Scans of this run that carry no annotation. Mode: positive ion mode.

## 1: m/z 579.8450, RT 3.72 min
<mzs>89.0604 107.0735 124.0834 133.0869 144.0762 177.1121 188.1038 193.0494 210.1164 221.1366 222.1416 230.1558 232.1277 237.0760 254.1395 276.1574 296.1975 393.2122 560.8469 568.8544 569.3586 569.8497 571.3271 571.8287 572.3250 577.3703 578.3282 579.8453</mzs>
<intensities>72 10 14 100 13 49 38 11 27 20 12 10 50 18 30 16 13 12 11 38 49 10 55 43 11 22 15 93</intensities>

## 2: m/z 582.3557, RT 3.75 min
<mzs>80.0543 87.0434 89.0602 124.0806 131.0714 133.0855 145.1029 155.0984 164.1059 166.0927 175.0974 177.1130 178.1174 190.1177 199.1225 221.1385 243.1524 254.1373 265.1693 330.1337 460.2513 571.3268 571.8483 579.3064 579.3475 579.8138 580.3499 580.8467</mzs>
<intensities>10 15 74 9 8 100 6 26 8 7 6 66 16 6 26 27 12 12 14 5 5 9 7 5 18 5 12 14</intensities>

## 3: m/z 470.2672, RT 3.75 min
<mzs>89.0613 124.0689 126.0881 133.0980 156.0788 166.0845 178.0860 180.1016 198.1117 212.1264 271.1424 272.1490 285.1599 286.1647 303.1656 305.1942 315.0578 330.1578 343.1654 344.1745 345.1815 346.1812 347.1570 347.1905 468.2053 468.2532 468.3025 470.2631</mzs>
<intensities>2 3 2 3 4 5 2 6 2 2 5 4 7 3 2 2 2 2 4 7 53 11 2 2 3 5 4 100</intensities>

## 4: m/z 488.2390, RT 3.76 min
<mzs>86.0961 126.0892 180.1026 213.1047 213.1405 225.1050 239.1160 263.1371 267.1143 285.1275 287.1388 317.1493 345.1450 346.1490 347.1447 410.2014 470.2148 470.2372 471.2279 474.3587 485.2702 488.2393</mzs>
<intensities>3 4 5 3 3 2 2 3 2 5 2 2 100 21 4 2 2 3 3 10 4 57</intensities>

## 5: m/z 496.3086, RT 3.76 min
<mzs>81.8691 86.0952 104.1074 111.0468 140.1671 164.0769 166.0633 173.0805 175.1423 184.0733 185.0771 211.0803 225.1378 227.1120 289.1380 305.1916 344.2972 375.2030 398.3431 399.3427 400.3510 467.6577 475.3630 476.3603 478.2965 489.5009 494.2542 496.3082</mzs>
<intensities>2 4 3 3 3 3 3 3 3 54 4 3 2 3 2 2 3 2 100 33 8 2 18 7 4 3 4 31</intensities>

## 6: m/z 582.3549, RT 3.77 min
<mzs>87.0421 89.0606 131.0694 133.0861 146.0937 155.0975 175.0941 177.1111 181.1099 193.0589 199.1249 204.0650 221.1388 222.1439 243.1528 265.1673 309.2020 345.1746 368.1537 389.2164 438.2352 458.2327 575.8661 579.3364 579.8436 580.3115 580.3760 582.3578</mzs>
<intensities>16 47 12 100 14 26 13 58 9 8 15 11 14 23 15 13 14 13 9 8 9 8 9 34 16 10 10 32</intensities>

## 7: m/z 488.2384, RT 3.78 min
<mzs>126.0945 128.0722 162.0943 180.1026 213.1036 285.1287 301.1564 317.1532 345.1447 346.1469 347.1452 410.2112 470.2213 474.3569 486.2236 486.2753 488.2392</mzs>
<intensities>5 2 3 2 4 3 3 4 100 24 3 2 4 15 3 4 38</intensities>

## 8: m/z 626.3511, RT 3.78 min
<mzs>89.0595 133.0854 134.0932 166.0893 177.1060 180.0971 193.0457 211.1114 221.1390 232.1241 276.1559 309.9444 455.9818 456.9848 476.9958 485.2275 541.0024 559.0231 611.3294 615.3594 615.8615 623.0328 623.3398 623.8673 624.0333 624.2711 624.3721 626.3458</mzs>
<intensities>17 18 5 10 7 5 5 5 14 9 9 4 4 4 4 4 10 6 4 22 20 100 14 41 32 4 41 78</intensities>

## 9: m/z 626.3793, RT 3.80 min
<mzs>87.0433 89.0605 102.0681 117.0944 133.0868 134.0881 144.0755 155.0999 177.1126 199.1263 221.1374 243.1577 245.9364 265.1635 287.1803 309.1919 456.9897 540.0144 541.0042 615.3605 615.8674 622.0281 623.0336 623.3427 623.8713 624.0322 624.3771 624.8701</mzs>
<intensities>7 34 4 5 52 4 5 15 43 11 24 9 5 13 9 4 5 5 4 12 6 6 100 6 18 27 16 5</intensities>

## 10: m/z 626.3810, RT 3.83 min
<mzs>89.0601 117.0906 133.0853 155.1014 177.1103 180.1015 199.1255 221.1370 232.9215 243.1547 245.9369 247.9312 301.1656 306.1871 344.1744 394.9697 466.2350 468.2483 469.2447 477.9942 478.9880 541.0119 593.3349 622.0261 623.0314 623.3264 624.0381 624.3546</mzs>
<intensities>33 8 23 7 24 9 8 10 8 10 5 8 7 5 6 5 8 8 5 7 6 6 8 8 100 6 37 5</intensities>

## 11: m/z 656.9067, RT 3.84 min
<mzs>87.0418 89.0601 120.0824 124.0840 133.0855 166.0960 177.1118 180.1032 181.1041 194.0874 199.1267 209.1078 232.1323 243.1201 243.1526 254.1476 265.1682 287.1761 305.1764 306.1907 309.1894 347.1672 349.2383 487.2542 645.8647 653.8691 654.3497 655.3457</mzs>
<intensities>17 76 15 16 84 23 60 100 15 18 31 14 24 13 20 31 23 25 27 16 13 15 12 12 17 13 16 56</intensities>

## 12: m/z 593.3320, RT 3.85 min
<mzs>89.0594 166.0885 198.1181 211.1231 225.1387 226.1448 265.1344 271.1441 283.1448 284.1517 285.1585 286.1644 298.1702 303.1658 343.1665 344.1745 345.1797 346.1838 363.1516 467.2499 468.2503 469.2586 470.2658 471.2765 590.2517 590.3166 591.3188 593.3299</mzs>
<intensities>4 6 3 6 7 4 3 3 5 3 27 4 4 3 74 100 43 5 4 5 16 10 25 11 3 4 37 95</intensities>

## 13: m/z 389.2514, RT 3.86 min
<mzs>123.0846 126.0914 133.0851 139.0780 152.0609 153.0732 155.0866 182.0721 194.1272 198.0753 227.0723 236.0850 254.0054 257.0815 258.0799 279.2314 283.1255 288.1259 290.1603 298.1515 316.0900 368.1758 369.1165 371.1859 371.2263 387.1497 387.1949 389.2515</mzs>
<intensities>2 3 2 2 2 3 3 2 2 2 13 2 2 59 7 2 2 3 2 3 2 3 2 2 3 4 4 100</intensities>

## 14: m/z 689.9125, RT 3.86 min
<mzs>89.0604 131.0732 133.0867 144.0774 157.0840 166.0880 175.0970 177.1102 182.0963 199.0924 240.0621 265.1637 276.1631 318.2075 340.1354 389.1728 397.2199 475.2421 673.4498 678.9163 679.4177 679.9266 687.3355 687.4331 687.9315 688.2860 688.3414 689.9077</mzs>
<intensities>32 12 49 16 12 15 11 12 11 11 10 12 17 17 13 33 10 10 10 28 14 18 12 41 38 12 12 100</intensities>

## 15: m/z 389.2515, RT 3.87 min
<mzs>93.0714 132.0714 140.8209 150.0941 153.0694 183.1433 186.1056 198.1545 233.1629 234.9675 248.1359 251.1016 257.0802 273.1652 285.1788 309.1916 320.2380 335.7067 351.1750 355.2433 357.1644 371.1880 372.1935 373.1405 377.6533 387.1541 387.2394 389.2515</mzs>
<intensities>2 2 2 2 2 2 2 2 2 2 2 3 17 3 3 2 2 2 4 2 2 4 3 2 2 4 3 100</intensities>

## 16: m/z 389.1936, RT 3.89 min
<mzs>86.0979 95.0856 99.0858 121.0902 137.0945 145.0559 165.0844 175.1066 201.0996 220.0861 227.0224 248.0447 253.1442 257.0434 257.0757 265.1387 285.1802 301.1406 303.1443 312.2264 327.1115 344.0196 344.1776 349.1926 353.2746 371.1780 387.2297 389.1901</mzs>
<intensities>3 5 3 3 5 3 4 3 6 3 3 4 4 5 8 4 12 3 4 3 4 4 7 4 3 13 6 100</intensities>

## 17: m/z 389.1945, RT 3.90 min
<mzs>101.0615 111.0450 116.0603 128.9451 129.0077 129.1060 166.0925 167.1426 180.0993 183.0959 190.0653 200.9573 216.1178 219.0890 251.1143 257.0786 259.0981 285.1809 319.8058 324.1584 326.1511 329.0907 329.1874 333.1828 348.1609 387.1980 387.2365 389.1920</mzs>
<intensities>8 9 6 7 8 8 8 7 7 7 10 6 6 6 7 8 7 12 7 8 16 12 6 10 8 8 28 100</intensities>

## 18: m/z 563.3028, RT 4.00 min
<mzs>102.0690 120.0827 131.0818 133.0845 134.0943 177.1145 180.1062 205.1109 221.1361 232.1298 276.1574 277.1184 281.0703 322.1235 342.8652 436.1990 441.7288 452.3419 483.1751 506.2241 515.2974 543.2901 545.3422 555.2479 560.3251 560.9480 561.3455 563.3021</mzs>
<intensities>4 5 3 5 3 5 7 3 5 3 3 5 3 3 4 4 4 3 4 3 3 3 4 5 4 3 4 100</intensities>

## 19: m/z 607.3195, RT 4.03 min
<mzs>124.0742 164.0700 180.1024 181.1061 182.0818 215.1314 241.1366 243.1503 253.1387 259.1494 301.1535 302.1553 303.1051 303.1703 304.1733 305.1782 317.1503 319.1740 414.2795 464.2093 482.2290 484.2529 485.2730 547.7531 555.2662 593.3353 605.3037 607.3265</mzs>
<intensities>5 5 71 8 5 3 2 3 2 3 15 3 3 45 9 4 14 3 2 2 4 3 2 2 2 3 5 100</intensities>

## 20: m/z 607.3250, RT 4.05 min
<mzs>120.0797 124.0759 136.0767 180.1021 181.1050 182.0841 215.1287 225.0470 257.1302 287.1391 301.1564 302.1545 303.1329 303.1703 304.1748 305.1537 305.1767 315.1370 317.1494 319.1684 482.2274 483.2399 604.2921 604.3311 604.3712 605.2916 605.3386 607.3250</mzs>
<intensities>5 6 4 88 13 4 4 3 5 3 18 6 9 47 6 3 4 7 22 6 14 4 5 5 3 5 4 100</intensities>

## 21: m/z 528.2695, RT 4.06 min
<mzs>83.0836 139.1110 162.0949 176.9784 180.1029 201.1259 211.1464 229.1550 229.2104 263.1354 267.1404 273.1770 273.2026 317.6894 325.1478 343.1610 344.1581 361.1777 373.1813 382.2181 403.1866 404.1864 455.3461 495.1962 510.2850 511.2896 525.2709 528.2708</mzs>
<intensities>8 8 11 8 15 11 8 14 8 8 10 8 8 12 8 21 9 29 11 8 100 22 12 8 8 11 11 69</intensities>

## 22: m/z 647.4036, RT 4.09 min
<mzs>87.0397 89.0611 101.9901 125.0951 133.0885 135.0846 153.8023 173.1115 177.1158 215.0717 215.1284 216.1309 279.1397 293.1849 303.1277 347.1996 451.3301 463.2603 476.2331 478.1887 479.2809 487.3714 492.2056 552.9710 598.7239 628.3609 645.3534 647.4051</mzs>
<intensities>5 9 5 8 9 5 5 6 5 5 100 10 5 6 7 11 5 5 7 6 7 7 5 5 5 6 6 34</intensities>

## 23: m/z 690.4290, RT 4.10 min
<mzs>89.0590 133.0852 157.0974 173.1367 180.1036 197.1171 215.1303 216.1312 259.1558 303.1798 315.1738 346.7112 347.2179 348.2029 397.1702 435.2904 448.3221 601.3176 647.2700 655.2939 655.3788 673.4048 674.3939 678.3226 687.3199 688.3144 688.3832 690.4239</mzs>
<intensities>11 13 6 8 13 12 100 11 12 28 7 6 6 9 7 7 6 6 6 6 10 7 8 6 10 7 6 89</intensities>

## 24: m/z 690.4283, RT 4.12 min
<mzs>81.8960 124.0812 125.0989 133.0860 151.1065 180.1020 198.1317 215.1271 216.1353 225.0961 259.1541 287.1346 303.1759 309.0853 338.1853 343.1273 383.1910 446.3279 465.2611 483.2527 504.2484 524.1274 582.7905 591.8922 655.3768 673.3906 674.3322 690.4316</mzs>
<intensities>4 4 7 12 4 8 4 100 10 4 23 5 15 4 4 5 6 4 4 4 4 4 4 5 7 11 7 64</intensities>

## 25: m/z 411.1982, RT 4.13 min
<mzs>86.0958 120.0777 164.1082 186.1245 188.0751 193.0632 207.1187 211.1399 228.1809 229.1349 240.1563 255.1727 259.1169 288.1253 295.1003 299.2037 315.2404 326.1538 340.1523 353.1304 357.2443 361.1594 388.2475 394.2671 403.3584 409.2373 409.2847 411.1996</mzs>
<intensities>12 5 5 5 7 5 8 5 5 5 6 9 6 9 6 6 5 13 5 5 6 7 5 6 7 5 5 100</intensities>

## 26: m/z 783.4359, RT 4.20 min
<mzs>102.0583 123.8893 166.0817 199.9882 206.1147 211.1429 215.1255 237.1327 303.1336 305.1721 309.1925 329.1339 343.1655 365.1322 389.1722 450.2028 482.0925 482.1755 497.1989 533.2957 595.3165 654.2213 746.2533 779.4825 780.4468 781.2498 781.4438 783.4405</mzs>
<intensities>7 7 10 9 8 9 9 7 8 7 7 8 9 7 11 8 8 8 9 7 8 8 8 19 8 9 14 100</intensities>

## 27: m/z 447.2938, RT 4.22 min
<mzs>128.0711 156.1025 161.1315 253.1943 271.2038 272.2093 273.2247 428.3159 429.3186 430.3317 431.3353 447.2938</mzs>
<intensities>5 3 5 2 8 2 4 100 39 18 5 27</intensities>

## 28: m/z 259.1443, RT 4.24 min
<mzs>83.0867 119.0857 124.0776 138.0888 148.0781 150.0608 158.8248 161.1092 166.0048 175.1154 181.0598 183.1381 187.0804 189.1015 203.0894 211.9425 214.1217 214.2163 216.1104 231.1480 235.0460 242.1125 259.1435</mzs>
<intensities>10 9 6 7 9 9 5 7 9 7 11 9 11 16 9 6 23 8 7 56 8 7 100</intensities>

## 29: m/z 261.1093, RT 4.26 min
<mzs>99.0866 109.0573 130.1385 137.1333 149.1344 154.1019 159.1160 165.1315 187.0788 193.0302 203.0674 231.0627 231.1565 242.1226 257.0522 261.1101</mzs>
<intensities>5 4 3 4 4 5 3 3 4 4 5 3 3 3 5 100</intensities>

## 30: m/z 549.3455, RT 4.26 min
<mzs>124.0798 164.0625 177.1096 180.1032 188.1110 199.1320 225.1409 229.0241 256.1243 271.1416 272.1485 287.1706 297.1516 298.1651 299.1757 300.1825 301.1814 407.2359 422.2413 424.2646 425.2656 426.2660 492.4756 530.3497 539.7319 547.2635 547.3196 549.3444</mzs>
<intensities>9 9 9 7 7 36 8 6 8 13 8 6 8 28 100 52 23 7 23 7 18 10 6 8 6 11 70 88</intensities>

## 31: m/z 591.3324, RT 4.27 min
<mzs>86.0957 89.0589 133.0881 155.0996 177.1131 180.1025 197.1071 212.1315 240.1204 299.1399 300.1415 301.1594 304.1422 332.1770 343.1641 344.1830 345.1718 346.1932 406.2107 447.2065 464.1684 464.2166 465.2282 466.2347 467.2369 470.2591 588.2731 589.3057</mzs>
<intensities>6 11 6 8 9 7 6 6 6 39 7 8 7 6 7 6 8 7 10 6 6 11 21 100 46 12 7 15</intensities>

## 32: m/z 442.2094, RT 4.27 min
<mzs>128.0703 137.0604 151.0803 156.0758 156.0989 161.1312 177.0531 179.0747 181.1287 191.1205 206.2070 210.1103 213.1652 230.1169 253.1939 255.0992 262.1096 263.0687 267.1754 271.2042 273.1572 301.1565 308.0681 351.0930 353.1815 426.2998 427.3167 428.3150</mzs>
<intensities>11 12 5 6 7 16 4 4 5 4 4 4 5 4 9 4 4 4 5 24 5 6 5 7 9 35 5 100</intensities>

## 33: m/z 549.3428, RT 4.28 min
<mzs>89.0592 119.0869 123.0817 199.1310 200.1261 208.1079 224.1307 227.1549 238.0952 239.1599 241.1714 261.1165 271.1446 285.1573 291.1747 298.1671 299.1746 300.1835 301.1895 303.1297 423.2390 424.2545 425.2690 426.2668 546.2202 547.2710 547.3273 549.3456</mzs>
<intensities>5 4 3 16 4 3 3 8 3 3 3 4 3 5 3 7 69 73 13 3 4 6 11 6 4 10 41 100</intensities>

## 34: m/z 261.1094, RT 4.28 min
<mzs>85.0277 137.0093 139.0087 141.1013 162.1370 205.1046 209.0326 214.2188 216.0895 224.8318 232.1653 238.9345 244.1131 259.0783 259.1160 261.1086</mzs>
<intensities>5 6 8 5 6 12 5 4 6 10 9 6 5 5 8 100</intensities>

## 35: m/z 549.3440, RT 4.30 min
<mzs>89.0588 180.1003 194.0926 199.1293 211.1242 225.1394 226.1486 227.1569 232.1152 235.1454 238.1630 239.1550 241.1655 270.1339 271.1400 285.1596 286.1650 299.1776 300.1831 301.1872 302.1880 424.2558 425.2610 426.2725 530.3550 547.2625 547.3401 549.3428</mzs>
<intensities>3 3 3 8 6 8 9 6 3 3 3 6 3 4 4 7 3 78 88 23 5 15 16 6 3 4 18 100</intensities>

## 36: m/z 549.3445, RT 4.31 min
<mzs>162.0950 197.1063 199.1381 210.1139 211.1218 225.1389 227.1582 239.1519 240.1615 241.1674 247.1666 271.1435 272.1454 285.1620 299.1752 300.1830 301.1864 302.1844 341.0183 423.2441 424.2571 425.2661 426.1461 426.2657 546.3500 547.3203 547.3600 549.3464</mzs>
<intensities>4 3 6 4 3 8 3 3 3 7 3 7 4 8 84 100 28 3 3 3 13 20 3 8 4 12 21 90</intensities>

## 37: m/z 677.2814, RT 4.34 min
<mzs>171.9227 180.1048 199.1306 211.1238 226.1080 237.0738 240.0941 255.1599 257.1307 258.1487 270.1365 271.1508 299.1432 330.1589 470.2880 490.1934 534.1894 536.2358 552.1968 553.2082 615.2798 616.2937 659.2710 670.3699 674.3866 674.4326 675.4066 677.2841</mzs>
<intensities>6 10 17 17 6 7 6 6 7 6 12 9 7 16 6 11 12 6 14 7 13 10 10 6 6 10 9 100</intensities>

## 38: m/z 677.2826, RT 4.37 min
<mzs>129.1018 146.0917 168.1077 199.1340 211.1206 212.1290 257.1300 258.1356 271.1468 273.1685 330.1547 367.0757 421.0905 476.1593 485.7048 490.1988 491.1998 505.1865 515.1570 534.1865 535.1807 552.1906 552.2662 553.1883 615.2828 616.2867 659.2681 677.2812</mzs>
<intensities>6 6 7 28 16 8 14 10 8 7 24 6 6 6 7 7 9 8 8 9 7 28 6 8 25 18 17 100</intensities>

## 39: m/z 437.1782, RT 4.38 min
<mzs>80.8803 128.0609 157.1024 160.0968 180.1034 214.7886 235.1387 236.1339 243.1519 252.1329 253.1981 273.1375 317.1236 336.2852 347.1997 351.0991 354.6625 373.2238 374.1810 377.1544 378.1624 379.1765 381.2817 387.2310 425.7315 434.7143 435.1479 437.1840</mzs>
<intensities>11 9 14 10 19 13 29 11 10 11 9 11 14 11 11 12 10 9 11 46 13 9 14 14 11 11 10 100</intensities>

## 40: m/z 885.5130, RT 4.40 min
<mzs>180.0990 183.1106 198.0784 202.1021 257.1396 343.1666 344.1687 369.0944 509.2430 510.2579 511.2738 593.3229 610.0809 613.1451 631.2934 633.3277 635.3409 649.3450 686.3945 742.0293 758.4178 760.4272 761.4280 762.4297 881.4892 882.4782 883.5059 885.5160</mzs>
<intensities>11 8 8 8 8 26 9 8 9 13 13 10 8 8 8 8 15 9 8 8 12 25 13 9 9 14 27 100</intensities>

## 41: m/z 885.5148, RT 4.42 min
<mzs>180.1049 343.1642 361.1223 364.2188 373.0853 390.2214 416.1669 424.1165 451.9649 464.2553 468.2462 502.1721 510.2588 517.3157 591.3041 592.3213 613.3074 635.3422 636.3420 650.2360 655.3016 685.7433 760.4308 881.4709 882.4745 883.4449 883.4971 885.5095</mzs>
<intensities>16 39 8 9 9 8 9 9 8 8 12 8 15 15 14 12 13 23 15 8 11 10 30 21 15 17 45 100</intensities>

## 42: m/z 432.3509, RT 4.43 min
<mzs>112.0760 140.1076 149.0952 161.1322 175.1487 247.0639 273.2223 306.1897 326.2112 358.1628 396.3211 412.3256 413.2822 413.3232 414.3386 415.3412 416.3434 429.3150 430.3208 430.7477 432.3465</mzs>
<intensities>7 3 5 3 2 2 3 3 2 2 4 8 2 3 100 24 3 2 3 2 14</intensities>

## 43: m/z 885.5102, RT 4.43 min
<mzs>180.0981 209.0926 263.1401 299.1404 343.1680 357.1603 406.1943 409.3102 440.1936 466.2274 557.2321 557.2953 567.3235 591.3282 594.3324 613.7690 630.2437 634.3132 635.3403 636.3538 686.4043 759.4213 760.4391 775.2748 881.3868 881.4965 883.5095 885.5147</mzs>
<intensities>8 6 10 6 50 7 6 6 9 12 8 7 8 8 12 6 6 6 28 9 7 7 26 7 10 10 20 100</intensities>

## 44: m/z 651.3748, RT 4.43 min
<mzs>150.0887 192.0997 234.1144 236.1265 288.1601 306.1917 308.0729 324.1828 342.1790 344.1748 361.2173 362.2090 370.1177 382.1814 383.2005 399.2020 401.2035 441.1837 508.2792 517.2097 524.2821 525.2764 526.2976 613.3000 614.2673 632.2989 648.2990 651.3764</mzs>
<intensities>16 14 13 10 10 12 13 11 12 10 12 10 10 11 25 13 11 11 25 11 16 11 30 24 10 14 12 100</intensities>

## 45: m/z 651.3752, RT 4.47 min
<mzs>126.0928 150.0962 180.1046 182.0825 192.1045 234.1186 238.1032 341.1824 343.1624 357.1553 359.1767 360.2034 361.2094 365.1831 381.1848 385.1532 400.1974 401.2091 466.2672 508.2842 509.2765 524.2790 526.2882 527.2991 591.3513 648.3529 649.3688 651.3749</mzs>
<intensities>8 10 9 8 12 23 8 13 18 12 12 13 9 9 11 7 9 11 9 22 14 11 51 12 12 9 31 100</intensities>

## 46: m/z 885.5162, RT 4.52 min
<mzs>180.1045 221.1475 270.1302 282.1490 343.1635 344.1665 346.1362 355.0901 431.2750 468.2469 494.6983 508.2481 510.2566 595.2748 633.3376 634.3217 635.1597 635.3501 636.3473 637.3047 642.7269 670.5348 759.3918 760.4347 761.4252 762.4293 883.5005 885.5121</mzs>
<intensities>4 5 4 4 20 9 6 4 4 13 5 6 6 5 5 6 5 23 6 7 5 5 5 13 7 11 28 100</intensities>

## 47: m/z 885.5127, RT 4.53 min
<mzs>166.0856 211.9542 215.1426 342.7674 343.1654 344.1680 378.2192 390.2182 426.2579 466.2226 468.2471 502.3029 508.2456 509.2441 510.2551 591.3182 595.3441 631.2831 634.3257 635.3347 636.3546 739.2230 758.4164 760.4270 761.4340 882.4837 883.4985 885.5154</mzs>
<intensities>6 6 5 5 36 5 6 6 6 5 14 8 6 10 13 5 8 5 6 12 7 5 5 39 20 8 23 100</intensities>

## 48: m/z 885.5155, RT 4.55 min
<mzs>126.0916 136.0771 180.1001 183.1587 219.1271 287.1640 289.1586 343.1627 344.1729 374.2075 466.2244 468.2410 510.2520 511.2816 593.3374 594.3284 595.2440 635.3430 693.4958 738.2805 758.4097 760.4242 761.4301 765.3233 793.7920 882.4661 883.5059 885.5118</mzs>
<intensities>4 5 7 5 5 5 6 44 11 5 5 6 9 8 6 5 5 17 5 4 6 27 8 5 6 6 20 100</intensities>

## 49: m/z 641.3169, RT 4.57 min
<mzs>120.0787 180.1000 214.1467 224.0932 229.1304 257.1378 284.1544 289.1524 301.1574 302.1573 328.1385 329.1483 329.1907 372.0795 381.1800 401.1709 429.1646 431.1845 516.1753 516.2364 517.2368 518.1703 518.2439 623.2894 624.2999 638.3769 639.3137 641.3187</mzs>
<intensities>7 7 6 8 9 8 10 7 39 9 10 11 7 6 6 6 21 13 8 100 15 6 7 7 9 6 10 69</intensities>

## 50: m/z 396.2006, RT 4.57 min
<mzs>107.0481 108.0536 152.0727 173.1384 187.1280 213.1016 216.1235 229.1329 243.1514 244.1355 258.0998 271.1392 272.1247 272.1490 273.1285 273.1819 288.1419 289.1561 290.1580 292.1627 336.1835 359.2668 377.2805 385.1339 394.1842 394.2957 396.2015</mzs>
<intensities>18 4 5 2 2 4 4 32 3 3 3 4 3 6 4 2 3 100 19 3 2 2 4 2 3 2 21</intensities>

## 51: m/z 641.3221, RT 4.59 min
<mzs>177.1135 180.1027 188.1031 194.0970 225.0997 257.1242 301.1555 302.1554 303.1358 303.1658 305.1355 351.1788 401.1692 416.0293 429.1550 431.1768 498.2197 498.6794 510.7982 516.2379 517.2402 552.9857 584.7665 616.8873 627.3205 638.4182 639.2912 641.3184</mzs>
<intensities>22 13 10 10 13 23 55 12 13 12 10 11 18 11 16 16 19 12 13 100 11 10 10 13 12 16 14 57</intensities>

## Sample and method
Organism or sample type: Homo sapiens
MS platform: maXis impact HD
Extract: 90% ethanol-water
Method: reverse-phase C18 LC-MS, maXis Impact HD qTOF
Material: stool (fecal swab)
Study: American Gut Phase 1 - Metabolomics
Keywords: human, stool, fecal, metabolome
